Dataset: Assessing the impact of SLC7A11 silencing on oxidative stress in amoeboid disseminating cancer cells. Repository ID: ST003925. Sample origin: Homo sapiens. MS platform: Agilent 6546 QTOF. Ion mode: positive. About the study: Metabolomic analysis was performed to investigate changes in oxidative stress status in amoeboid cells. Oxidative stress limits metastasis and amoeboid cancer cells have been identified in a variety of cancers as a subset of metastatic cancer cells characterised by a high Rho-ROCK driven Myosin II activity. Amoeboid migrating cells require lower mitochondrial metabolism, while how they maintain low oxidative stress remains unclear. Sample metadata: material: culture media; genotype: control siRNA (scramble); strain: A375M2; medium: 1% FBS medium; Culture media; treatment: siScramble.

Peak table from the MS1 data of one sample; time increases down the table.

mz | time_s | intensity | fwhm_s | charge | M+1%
414.849 | 146 | 7.1e3 | 14 | - | -
456.825 | 148 | 9.6e3 | 50 | - | -
278.905 | 148 | 6.6e3 | 65 | - | -
242.915 | 149 | 9.9e3 | 40 | - | -
198.961 | 149 | 5.5e3 | 6 | - | -
230.889 | 150 | 1.2e4 | 57 | - | -
246.933 | 151 | 1.1e4 | 69 | - | -
218.888 | 152 | 1.1e4 | 54 | - | -
376.902 | 152 | 6.4e3 | 7 | - | -
200.899 | 152 | 5.6e3 | 91 | - | -
802.732 | 154 | 6.5e3 | 18 | - | -
818.698 | 155 | 5.2e3 | 70 | - | -
670.732 | 156 | 5.1e3 | 44 | - | -
407.186 | 157 | 1.8e4 | 20 | 1 | 19
300.644 | 157 | 1.3e4 | 8 | 2 | 24
776.243 | 157 | 9.8e3 | 8 | 1 | 28
258.880 | 157 | 7.9e3 | 35 | - | -
158.080 | 157 | 6.6e3 | 8 | - | -
291.638 | 157 | 6.0e3 | 9 | - | -
614.296 | 158 | 1.1e4 | 5 | 1 | 36
439.212 | 159 | 1.2e4 | 5 | - | -
414.848 | 160 | 5.5e3 | 5 | - | -
398.593 | 160 | 5.2e3 | 8 | - | -
239.966 | 161 | 1.3e4 | 73 | - | -
410.816 | 161 | 1.2e4 | 77 | - | -
450.809 | 161 | 1.2e4 | 53 | - | -
642.736 | 161 | 1.0e4 | 22 | - | -
313.883 | 161 | 6.4e3 | 4 | - | -
206.928 | 161 | 5.8e3 | 12 | - | -
394.838 | 161 | 5.5e3 | 8 | - | -
126.936 | 162 | 2.8e4 | 6 | - | -
118.947 | 162 | 2.5e4 | 5 | - | -
109.942 | 162 | 2.4e4 | 7 | - | -
224.885 | 162 | 2.3e4 | 4 | - | -
233.890 | 162 | 2.1e4 | 5 | - | -
185.892 | 162 | 1.7e4 | 4 | - | -
216.896 | 162 | 1.2e4 | 5 | - | -
302.891 | 162 | 1.0e4 | 31 | - | -
225.902 | 162 | 1.0e4 | 9 | - | -
320.851 | 162 | 1.0e4 | 6 | - | -
177.903 | 162 | 7.9e3 | 6 | - | -
226.896 | 162 | 6.4e3 | 8 | - | -
304.875 | 162 | 5.8e3 | 7 | - | -
178.896 | 162 | 5.7e3 | 10 | - | -
145.909 | 163 | 2.4e4 | 12 | - | -
100.963 | 163 | 1.7e4 | 7 | - | -
236.886 | 163 | 1.5e4 | 14 | - | -
244.875 | 163 | 1.1e4 | 6 | - | -
512.777 | 163 | 1.1e4 | 9 | - | -
317.843 | 163 | 1.1e4 | 5 | - | -
302.862 | 163 | 8.8e3 | 13 | - | -
359.819 | 163 | 8.7e3 | 4 | - | -
263.848 | 163 | 8.6e3 | 10 | - | -
158.900 | 163 | 7.8e3 | 14 | - | -
351.830 | 163 | 7.2e3 | 5 | - | -
271.837 | 163 | 6.7e3 | 9 | - | -
280.858 | 163 | 6.4e3 | 5 | - | -
210.887 | 164 | 2.8e4 | 10 | - | -
275.866 | 164 | 2.2e4 | 8 | 1 | 14
382.821 | 164 | 2.0e4 | 13 | - | -
168.912 | 164 | 1.7e4 | 8 | - | -
336.816 | 164 | 1.1e4 | 10 | - | -
466.773 | 164 | 1.1e4 | 10 | - | -
496.800 | 164 | 8.7e3 | 13 | - | -
137.920 | 164 | 8.6e3 | 13 | - | -
282.903 | 164 | 8.1e3 | 14 | - | -
126.127 | 164 | 8.0e3 | 8 | - | -
309.854 | 164 | 7.6e3 | 11 | - | -
268.877 | 164 | 6.5e3 | 10 | - | -
385.816 | 164 | 6.4e3 | 12 | 2 | 32
393.806 | 164 | 6.3e3 | 11 | - | -
203.897 | 164 | 6.3e3 | 12 | - | -
286.851 | 164 | 5.9e3 | 8 | - | -
158.882 | 164 | 5.8e3 | 11 | - | -
154.914 | 164 | 5.5e3 | 10 | - | -
202.899 | 165 | 2.8e4 | 12 | 2 | 19
267.877 | 165 | 2.4e4 | 12 | 2 | 21
332.856 | 165 | 1.2e4 | 14 | 2 | 32
340.844 | 165 | 1.2e4 | 11 | - | -
320.838 | 165 | 1.1e4 | 13 | 1 | 24
160.923 | 165 | 1.0e4 | 13 | - | -
127.909 | 165 | 9.7e3 | 12 | - | -
710.710 | 165 | 6.7e3 | 11 | - | -
270.873 | 165 | 5.5e3 | 14 | - | -
397.834 | 166 | 7.7e3 | 9 | - | -
260.389 | 166 | 6.4e3 | 11 | - | -
462.812 | 166 | 5.7e3 | 8 | - | -
324.867 | 167 | 1.3e4 | 12 | 2 | 42
202.932 | 167 | 1.0e4 | 12 | - | -
144.909 | 167 | 8.9e3 | 12 | - | -
186.921 | 167 | 7.8e3 | 13 | - | -
718.765 | 167 | 7.7e3 | 7 | 1 | 30
325.866 | 167 | 7.5e3 | 12 | - | -
186.086 | 167 | 6.5e3 | 10 | - | -
462.846 | 167 | 5.4e3 | 10 | - | -
218.909 | 168 | 2.9e4 | 12 | - | -
588.810 | 168 | 2.0e4 | 10 | 1 | 28
572.832 | 168 | 1.6e4 | 11 | 1 | 40
414.881 | 168 | 1.0e4 | 10 | 1 | 27
112.921 | 168 | 8.7e3 | 12 | - | -
478.823 | 168 | 5.9e3 | 8 | - | -
230.877 | 168 | 5.2e3 | 9 | - | -
442.875 | 169 | 3.0e4 | 10 | - | -
450.796 | 169 | 1.3e4 | 12 | - | -
426.897 | 169 | 7.7e3 | 9 | - | -
564.775 | 169 | 7.3e3 | 10 | 1 | 53
580.752 | 169 | 6.9e3 | 11 | - | -
348.866 | 169 | 6.5e3 | 11 | - | -
139.972 | 169 | 6.3e3 | 9 | - | -
573.831 | 169 | 5.5e3 | 10 | - | -
314.916 | 169 | 5.2e3 | 11 | - | -
381.857 | 169 | 5.1e3 | 10 | 2 | 55
154.949 | 170 | 1.6e4 | 11 | - | -
259.889 | 170 | 1.3e4 | 12 | - | -
260.888 | 170 | 8.6e3 | 12 | - | -
389.846 | 170 | 8.1e3 | 10 | 2 | 39
158.927 | 170 | 7.6e3 | 12 | - | -
702.789 | 170 | 7.3e3 | 9 | 1 | 47
165.899 | 170 | 7.2e3 | 11 | - | -
251.900 | 170 | 7.1e3 | 11 | - | -
238.918 | 170 | 7.1e3 | 10 | - | -
556.856 | 170 | 7.0e3 | 9 | 1 | 51
140.969 | 170 | 6.9e3 | 8 | - | -
300.901 | 170 | 6.5e3 | 12 | - | -
446.835 | 170 | 6.0e3 | 9 | 1 | 34
184.959 | 171 | 3.6e4 | 11 | 1 | 17
204.097 | 171 | 1.5e4 | 11 | - | -
109.962 | 171 | 1.3e4 | 9 | - | -
444.874 | 171 | 1.0e4 | 9 | 1 | 32
194.910 | 171 | 1.0e4 | 12 | - | -
434.818 | 171 | 9.9e3 | 12 | 1 | 42
112.006 | 171 | 9.2e3 | 13 | - | -
316.879 | 171 | 8.4e3 | 11 | 2 | 46
350.866 | 171 | 7.4e3 | 12 | - | -
352.898 | 171 | 6.9e3 | 9 | - | -
183.962 | 172 | 3.4e4 | 11 | - | -
124.939 | 172 | 3.4e4 | 11 | 1 | 15
138.972 | 172 | 2.3e4 | 10 | - | -
266.914 | 172 | 1.8e4 | 9 | 1 | 31
366.843 | 172 | 1.5e4 | 14 | 1 | 34
312.918 | 172 | 1.5e4 | 11 | 1 | 33
443.877 | 172 | 1.4e4 | 9 | - | -
284.889 | 172 | 8.7e3 | 14 | - | -
398.903 | 172 | 7.1e3 | 8 | - | -
368.876 | 172 | 7.1e3 | 9 | - | -
284.924 | 172 | 6.4e3 | 9 | - | -
686.812 | 172 | 5.9e3 | 9 | - | -
110.959 | 173 | 1.6e4 | 11 | - | -
332.872 | 173 | 6.1e3 | 12 | - | -
416.879 | 173 | 5.1e3 | 9 | - | -
130.085 | 174 | 1.5e4 | 5 | - | -
185.059 | 174 | 1.0e4 | 4 | - | -
464.810 | 174 | 9.0e3 | 5 | - | -
170.944 | 174 | 7.3e3 | 12 | - | -
448.831 | 174 | 6.4e3 | 4 | - | -
602.284 | 174 | 5.5e3 | 4 | - | -
204.895 | 175 | 3.2e4 | 4 | - | -
350.830 | 175 | 2.7e4 | 4 | - | -
334.852 | 175 | 2.6e4 | 4 | 1 | 17
176.883 | 175 | 2.0e4 | 4 | - | -
318.875 | 175 | 1.0e4 | 6 | - | -
188.917 | 175 | 8.0e3 | 4 | - | -
226.889 | 176 | 1.7e4 | 5 | - | -
136.921 | 176 | 1.4e4 | 4 | - | -
288.859 | 176 | 1.1e4 | 4 | - | -
362.803 | 176 | 9.1e3 | 4 | - | -
356.847 | 176 | 8.9e3 | 4 | - | -
300.833 | 177 | 2.7e4 | 4 | - | -
368.820 | 177 | 2.3e4 | 4 | - | -
352.843 | 177 | 1.1e4 | 6 | - | -
430.790 | 177 | 8.7e3 | 4 | - | -
414.813 | 177 | 8.5e3 | 4 | - | -
306.850 | 178 | 3.0e4 | 4 | - | -
436.806 | 178 | 5.6e3 | 4 | - | -
221.123 | 179 | 3.4e4 | 4 | - | -
246.118 | 179 | 3.1e4 | 3 | - | -
294.876 | 179 | 1.1e4 | 6 | - | -
362.863 | 179 | 9.3e3 | 4 | - | -
278.899 | 179 | 5.7e3 | 4 | - | -
272.943 | 180 | 7.9e3 | 4 | - | -
321.033 | 180 | 7.8e3 | 6 | - | -
232.906 | 180 | 7.8e3 | 4 | - | -
300.893 | 180 | 5.7e3 | 4 | - | -
326.867 | 180 | 5.2e3 | 6 | - | -
286.880 | 180 | 5.2e3 | 3 | - | -
226.950 | 181 | 3.7e4 | 4 | - | -
288.920 | 181 | 2.4e4 | 7 | - | -
327.050 | 181 | 1.3e4 | 4 | - | -
220.933 | 181 | 1.2e4 | 5 | - | -
158.963 | 181 | 7.7e3 | 4 | - | -
248.881 | 181 | 5.9e3 | 3 | - | -
316.867 | 181 | 5.7e3 | 4 | - | -
604.251 | 181 | 5.3e3 | 4 | - | -
427.150 | 182 | 2.0e4 | 4 | - | -
164.929 | 182 | 1.8e4 | 5 | - | -
186.911 | 182 | 1.8e4 | 4 | - | -
216.921 | 182 | 1.1e4 | 4 | - | -
600.280 | 189 | 2.1e4 | 4 | 1 | 28
216.921 | 190 | 9.4e3 | 4 | - | -
189.159 | 190 | 7.5e3 | 4 | - | -
359.089 | 191 | 1.9e4 | 4 | - | -
200.039 | 191 | 1.4e4 | 5 | - | -
207.013 | 191 | 1.1e4 | 5 | - | -
387.131 | 191 | 9.3e3 | 4 | - | -
280.090 | 192 | 2.6e4 | 4 | 1 | 10
197.100 | 192 | 1.3e4 | 4 | - | -
221.017 | 192 | 1.0e4 | 4 | - | -
527.140 | 192 | 1.0e4 | 3 | - | -
164.028 | 193 | 3.3e4 | 4 | - | -
104.992 | 193 | 5.9e3 | 4 | - | -
175.118 | 194 | 3.2e4 | 6 | 1 | 8
261.086 | 194 | 2.7e4 | 6 | 1 | 12
116.070 | 194 | 7.8e3 | 7 | - | -
130.097 | 195 | 7.6e3 | 8 | - | -
239.104 | 197 | 8.1e3 | 7 | 1 | 18
169.057 | 198 | 1.1e4 | 14 | - | -
205.067 | 199 | 2.5e4 | 12 | - | -
205.056 | 200 | 1.2e4 | 14 | - | -
214.005 | 200 | 1.2e4 | 16 | - | -
263.145 | 202 | 2.3e4 | 7 | - | -
729.241 | 202 | 8.7e3 | 6 | 1 | 38
707.260 | 203 | 2.1e4 | 6 | 1 | 35
510.195 | 203 | 2.1e4 | 7 | 1 | 24
176.091 | 203 | 1.7e4 | 6 | 1 | 10
271.963 | 203 | 6.8e3 | 16 | - | -
273.107 | 204 | 7.5e3 | 5 | - | -
192.023 | 204 | 6.5e3 | 19 | - | -
291.117 | 204 | 6.0e3 | 6 | - | -
103.038 | 205 | 2.4e4 | 6 | 1 | 6
102.091 | 205 | 2.1e4 | 6 | - | -
219.025 | 205 | 9.5e3 | 11 | - | -
332.093 | 205 | 8.4e3 | 6 | - | -
435.055 | 205 | 7.2e3 | 10 | - | -
138.906 | 205 | 5.8e3 | 14 | - | -
261.010 | 205 | 5.6e3 | 10 | - | -
203.014 | 206 | 2.7e4 | 6 | - | -
181.032 | 206 | 1.2e4 | 5 | - | -
256.819 | 206 | 1.2e4 | 14 | - | -
354.075 | 206 | 9.4e3 | 7 | - | -
318.930 | 206 | 5.7e3 | 5 | - | -
240.027 | 207 | 5.1e3 | 6 | - | -
164.028 | 208 | 9.5e3 | 13 | - | -
312.951 | 208 | 5.7e3 | 14 | - | -
126.036 | 209 | 3.2e4 | 8 | 1 | 10
328.042 | 209 | 1.9e4 | 5 | 1 | 10
306.060 | 209 | 1.1e4 | 6 | 1 | 19
478.162 | 209 | 1.0e4 | 5 | - | -
224.084 | 209 | 1.0e4 | 6 | 1 | 19
254.822 | 209 | 8.4e3 | 15 | - | -
191.039 | 210 | 2.8e4 | 17 | - | -
423.062 | 210 | 1.4e4 | 8 | 1 | 12
123.067 | 210 | 1.2e4 | 8 | - | -
381.077 | 210 | 1.1e4 | 11 | - | -
129.065 | 211 | 1.8e4 | 4 | - | -
316.110 | 211 | 9.0e3 | 7 | - | -
164.929 | 211 | 8.8e3 | 16 | - | -
173.029 | 211 | 6.6e3 | 6 | - | -
191.075 | 211 | 6.3e3 | 14 | - | -
607.267 | 212 | 5.6e3 | 6 | 1 | 35
160.096 | 213 | 8.9e3 | 6 | - | -
264.897 | 213 | 5.9e3 | 6 | - | -
160.033 | 214 | 1.3e4 | 4 | - | -
176.039 | 214 | 1.1e4 | 5 | - | -
244.078 | 214 | 9.6e3 | 6 | - | -
158.995 | 214 | 9.5e3 | 25 | - | -
138.053 | 214 | 9.4e3 | 6 | - | -
170.031 | 214 | 8.2e3 | 4 | - | -
342.063 | 215 | 1.3e4 | 4 | - | -
320.081 | 215 | 1.1e4 | 5 | - | -
357.247 | 215 | 7.8e3 | 6 | - | -
298.099 | 216 | 2.6e4 | 5 | - | -
493.038 | 216 | 2.2e4 | 6 | 1 | 25
515.020 | 216 | 1.4e4 | 4 | - | -
335.093 | 216 | 1.1e4 | 5 | - | -
585.112 | 216 | 9.2e3 | 5 | - | -
197.127 | 216 | 8.5e3 | 5 | - | -
304.044 | 216 | 7.8e3 | 6 | - | -
919.123 | 216 | 6.8e3 | 4 | - | -
487.023 | 216 | 6.1e3 | 6 | - | -
509.006 | 216 | 5.9e3 | 4 | - | -
141.065 | 217 | 3.6e4 | 5 | - | -
156.076 | 217 | 3.3e4 | 5 | 1 | 8
689.207 | 217 | 2.7e4 | 5 | 1 | 31
352.061 | 217 | 2.4e4 | 4 | 1 | 22
171.075 | 217 | 1.9e4 | 5 | - | -
148.132 | 217 | 1.5e4 | 4 | - | -
776.326 | 217 | 1.5e4 | 3 | - | -
264.053 | 217 | 1.5e4 | 5 | - | -
123.055 | 217 | 1.4e4 | 5 | - | -
102.054 | 217 | 1.2e4 | 5 | - | -
276.118 | 217 | 1.2e4 | 5 | - | -
125.070 | 217 | 1.1e4 | 4 | - | -
177.032 | 217 | 1.1e4 | 4 | - | -
465.043 | 217 | 1.0e4 | 5 | - | -
147.075 | 217 | 1.0e4 | 6 | - | -
134.059 | 217 | 9.8e3 | 4 | - | -
155.081 | 217 | 9.5e3 | 12 | - | -
189.072 | 217 | 8.7e3 | 4 | - | -
1013.310 | 217 | 7.8e3 | 5 | - | -
231.042 | 217 | 7.5e3 | 4 | - | -
114.091 | 217 | 7.0e3 | 5 | - | -
156.101 | 217 | 7.0e3 | 13 | - | -
324.114 | 217 | 6.9e3 | 4 | - | -
127.086 | 217 | 6.9e3 | 5 | - | -
543.128 | 217 | 6.8e3 | 5 | - | -
122.026 | 217 | 6.7e3 | 5 | - | -
242.076 | 217 | 6.6e3 | 4 | - | -
133.096 | 217 | 6.5e3 | 4 | - | -
314.083 | 217 | 6.4e3 | 4 | - | -
736.191 | 217 | 6.4e3 | 4 | - | -
364.061 | 217 | 6.4e3 | 4 | - | -
851.259 | 217 | 6.0e3 | 5 | - | -
152.069 | 217 | 6.0e3 | 9 | - | -
300.047 | 217 | 5.9e3 | 4 | - | -
172.107 | 217 | 5.8e3 | 4 | - | -
484.114 | 217 | 5.7e3 | 4 | - | -
127.050 | 217 | 5.4e3 | 3 | - | -
100.075 | 218 | 3.5e4 | 5 | - | -
352.160 | 218 | 2.4e4 | 5 | - | -
286.175 | 218 | 1.9e4 | 5 | - | -
132.065 | 218 | 1.8e4 | 5 | - | -
143.081 | 218 | 1.3e4 | 13 | - | -
244.164 | 218 | 1.2e4 | 4 | - | -
136.075 | 218 | 1.1e4 | 5 | - | -
127.122 | 218 | 1.1e4 | 4 | - | -
101.059 | 218 | 1.0e4 | 4 | - | -
126.091 | 218 | 1.0e4 | 4 | - | -
277.115 | 218 | 1.0e4 | 6 | - | -
197.089 | 218 | 9.9e3 | 5 | - | -
128.070 | 218 | 9.7e3 | 5 | - | -
565.290 | 218 | 9.5e3 | 4 | - | -
154.085 | 218 | 9.0e3 | 6 | - | -
1175.361 | 218 | 8.7e3 | 6 | 1 | 50
266.073 | 218 | 8.7e3 | 4 | - | -
351.156 | 218 | 8.6e3 | 5 | - | -
277.088 | 218 | 8.4e3 | 5 | - | -
581.258 | 218 | 7.8e3 | 9 | 1 | 37
138.090 | 218 | 7.3e3 | 4 | - | -
713.309 | 218 | 7.0e3 | 7 | - | -
178.085 | 218 | 6.6e3 | 4 | - | -
249.119 | 218 | 6.4e3 | 5 | - | -
450.206 | 218 | 6.3e3 | 5 | - | -
288.154 | 218 | 5.6e3 | 4 | - | -
114.054 | 218 | 5.5e3 | 7 | - | -
310.108 | 219 | 2.1e4 | 9 | 1 | 19
126.065 | 219 | 1.6e4 | 6 | - | -
237.133 | 219 | 1.2e4 | 5 | - | -
203.138 | 219 | 1.2e4 | 4 | - | -
374.141 | 219 | 1.1e4 | 5 | - | -
267.057 | 219 | 9.5e3 | 6 | - | -
490.167 | 219 | 6.8e3 | 10 | - | -
235.117 | 220 | 2.9e4 | 6 | 1 | 13
122.059 | 220 | 1.8e4 | 5 | - | -
370.152 | 220 | 1.7e4 | 6 | - | -
288.201 | 220 | 1.6e4 | 5 | - | -
145.105 | 220 | 7.1e3 | 8 | - | -
302.107 | 220 | 6.4e3 | 9 | - | -
110.975 | 220 | 5.2e3 | 22 | - | -
105.000 | 221 | 1.0e4 | 9 | - | -
181.106 | 221 | 7.9e3 | 9 | - | -
280.125 | 221 | 7.4e3 | 10 | - | -
374.081 | 221 | 7.1e3 | 10 | - | -
247.139 | 221 | 6.0e3 | 7 | - | -
303.106 | 221 | 5.8e3 | 6 | - | -
635.136 | 221 | 5.4e3 | 7 | - | -
308.120 | 221 | 5.3e3 | 4 | - | -
126.054 | 222 | 2.6e4 | 13 | - | -
258.143 | 222 | 2.1e4 | 14 | - | -
241.117 | 222 | 1.9e4 | 11 | - | -
199.070 | 222 | 1.1e4 | 11 | - | -
227.138 | 222 | 9.5e3 | 10 | - | -
609.255 | 222 | 9.5e3 | 9 | 1 | 36
332.096 | 222 | 8.7e3 | 12 | - | -
613.155 | 222 | 6.3e3 | 6 | - | -
587.274 | 222 | 5.7e3 | 10 | 1 | 44
398.121 | 222 | 5.5e3 | 9 | - | -
529.128 | 223 | 1.4e4 | 10 | 1 | 29
245.148 | 223 | 1.3e4 | 13 | - | -
551.110 | 223 | 1.3e4 | 9 | 1 | 28
147.112 | 223 | 9.2e3 | 16 | - | -
420.103 | 223 | 7.1e3 | 9 | - | -
545.094 | 223 | 6.2e3 | 7 | - | -
507.144 | 223 | 5.8e3 | 12 | 1 | 31
129.101 | 223 | 5.7e3 | 14 | - | -
211.141 | 223 | 5.5e3 | 14 | - | -
192.031 | 224 | 2.0e4 | 13 | - | -
254.148 | 224 | 1.4e4 | 11 | - | -
492.085 | 224 | 8.1e3 | 11 | 1 | 25
153.065 | 224 | 7.0e3 | 10 | - | -
523.111 | 224 | 7.0e3 | 9 | - | -
501.129 | 224 | 7.0e3 | 7 | 1 | 26
200.973 | 224 | 6.0e3 | 12 | - | -
102.091 | 225 | 7.6e3 | 14 | - | -
273.951 | 225 | 5.4e3 | 14 | - | -
192.005 | 226 | 1.3e4 | 12 | - | -
492.964 | 226 | 9.5e3 | 10 | - | -
142.085 | 226 | 7.7e3 | 9 | - | -
427.922 | 226 | 7.0e3 | 10 | - | -
434.211 | 226 | 6.5e3 | 12 | - | -
514.067 | 226 | 6.2e3 | 11 | - | -
